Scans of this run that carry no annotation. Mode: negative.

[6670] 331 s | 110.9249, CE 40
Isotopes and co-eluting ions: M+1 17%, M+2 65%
105.2713 | 46 / 110.9249 | 1000

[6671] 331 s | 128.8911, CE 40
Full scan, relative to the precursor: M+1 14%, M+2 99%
102.9878 | 17 / 128.8911 | 1000

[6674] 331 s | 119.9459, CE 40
61.9873 | 1000 / 76.9637 | 77 / 92.9588 | 540 / 93.9597 | 47 / 108.0234 | 51

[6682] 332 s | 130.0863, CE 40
85.0646 | 103 / 102.9874 | 407 / 107.0687 | 67 / 130.0866 | 1000

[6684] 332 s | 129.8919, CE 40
52.9763 | 50 / 61.9866 | 53 / 88.0381 | 58 / 102.9879 | 240 / 109.8894 | 48 / 129.8918 | 1000

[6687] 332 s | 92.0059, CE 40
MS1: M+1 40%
58.0677 | 1000

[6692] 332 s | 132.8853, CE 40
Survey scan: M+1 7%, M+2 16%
99.9249 | 29 / 107.0352 | 22 / 115.9200 | 18 / 132.8857 | 1000

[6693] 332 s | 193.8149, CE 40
61.9872 | 85 / 158.8457 | 96 / 160.8412 | 1000 / 164.9635 | 27 / 193.8149 | 39

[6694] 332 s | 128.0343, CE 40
50.8183 | 140 / 55.2404 | 118 / 128.0344 | 1000

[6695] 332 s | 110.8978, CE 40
80.1396 | 1000 / 80.2816 | 882

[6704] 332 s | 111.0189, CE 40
53.1491 | 133 / 101.5997 | 127 / 111.0185 | 1000

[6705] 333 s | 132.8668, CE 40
92.0244 | 83 / 96.9704 | 41 / 99.9244 | 54 / 107.0331 | 59 / 114.8770 | 43 / 115.9207 | 76 / 132.8659 | 1000

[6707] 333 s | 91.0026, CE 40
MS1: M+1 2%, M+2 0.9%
54.7702 | 1000 / 57.3654 | 967 / 60.8611 | 956

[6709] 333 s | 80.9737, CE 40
51.9178 | 876 / 52.0686 | 941 / 58.0587 | 907 / 61.0931 | 848 / 67.1002 | 786 / 78.9593 | 1000

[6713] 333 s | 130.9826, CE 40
76.8725 | 206 / 102.9874 | 1000 / 115.9184 | 271

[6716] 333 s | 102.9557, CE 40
57.0332 | 625 / 74.9928 | 671 / 76.9641 | 456 / 78.9891 | 417 / 92.9588 | 1000

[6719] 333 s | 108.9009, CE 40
86.4206 | 496 / 108.9006 | 1000

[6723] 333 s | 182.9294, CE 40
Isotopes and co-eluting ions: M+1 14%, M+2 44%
61.9873 | 1000 / 182.9295 | 550

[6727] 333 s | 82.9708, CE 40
53.4036 | 812 / 62.2972 | 1000

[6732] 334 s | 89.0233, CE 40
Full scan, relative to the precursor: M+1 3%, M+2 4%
71.0126 | 25 / 87.0078 | 21 / 89.0232 | 1000

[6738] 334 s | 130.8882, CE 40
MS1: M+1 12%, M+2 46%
100.0046 | 5 / 102.9878 | 29 / 115.9202 | 5 / 130.8882 | 1000

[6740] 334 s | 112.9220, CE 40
80.0789 | 69 / 102.9872 | 101 / 112.9219 | 1000

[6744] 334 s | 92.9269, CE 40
51.8422 | 33 / 81.9636 | 30 / 92.9269 | 1000

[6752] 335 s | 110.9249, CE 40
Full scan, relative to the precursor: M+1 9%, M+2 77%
66.0358 | 53 / 81.0910 | 56 / 110.9250 | 1000

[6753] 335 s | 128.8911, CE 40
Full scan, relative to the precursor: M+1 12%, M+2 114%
61.9868 | 8 / 102.9871 | 17 / 128.8911 | 1000

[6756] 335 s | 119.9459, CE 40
61.9872 | 1000 / 76.9639 | 149 / 80.1437 | 63 / 92.9587 | 651

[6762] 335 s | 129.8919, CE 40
102.9880 | 226 / 129.8920 | 1000

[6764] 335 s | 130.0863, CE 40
61.9875 | 88 / 74.0993 | 72 / 102.9882 | 369 / 130.0861 | 1000

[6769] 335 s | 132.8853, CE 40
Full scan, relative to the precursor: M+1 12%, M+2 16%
92.0244 | 40 / 99.9252 | 18 / 115.9204 | 21 / 132.8861 | 1000

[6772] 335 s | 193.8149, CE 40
61.9873 | 75 / 158.8459 | 106 / 160.8413 | 1000 / 164.9630 | 21 / 193.8151 | 39

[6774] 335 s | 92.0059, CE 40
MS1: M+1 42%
76.1176 | 1000

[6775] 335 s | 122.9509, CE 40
94.9558 | 1000

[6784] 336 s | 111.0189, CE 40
68.9949 | 164 / 111.0190 | 1000

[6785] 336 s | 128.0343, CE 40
57.3271 | 135 / 61.9874 | 190 / 128.0348 | 1000

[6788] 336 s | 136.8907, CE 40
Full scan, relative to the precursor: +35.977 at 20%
61.9875 | 45 / 94.9299 | 248 / 110.9249 | 1000 / 136.8909 | 189

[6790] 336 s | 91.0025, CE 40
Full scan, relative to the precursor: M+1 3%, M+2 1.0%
54.4571 | 1000 / 87.6411 | 971 / 87.7411 | 727

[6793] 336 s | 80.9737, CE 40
80.9157 | 1000

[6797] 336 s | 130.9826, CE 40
102.9875 | 1000

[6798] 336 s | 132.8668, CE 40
92.0244 | 72 / 99.9248 | 51 / 115.9196 | 70 / 132.8664 | 1000

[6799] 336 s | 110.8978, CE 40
68.9943 | 1000 / 110.8989 | 988

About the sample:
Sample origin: Homo sapiens
MS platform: Thermo Q Exactive HF-X Orbitrap
Preparation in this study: Cells quenched in liquid nitrogen, ground and extracted with methanol:water 4:1 with internal standards, ultrasonicated, centrifuged; reversed-phase UPLC (HSS T3) with Q Exactive HF-X, positive and negative ion modes.
Sample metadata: strain: SNU-668 Erastin-resistant; method: negative ion mode; material: gastric cancer cells; genotype: non-targeting control shRNA; sample source: NC4
Data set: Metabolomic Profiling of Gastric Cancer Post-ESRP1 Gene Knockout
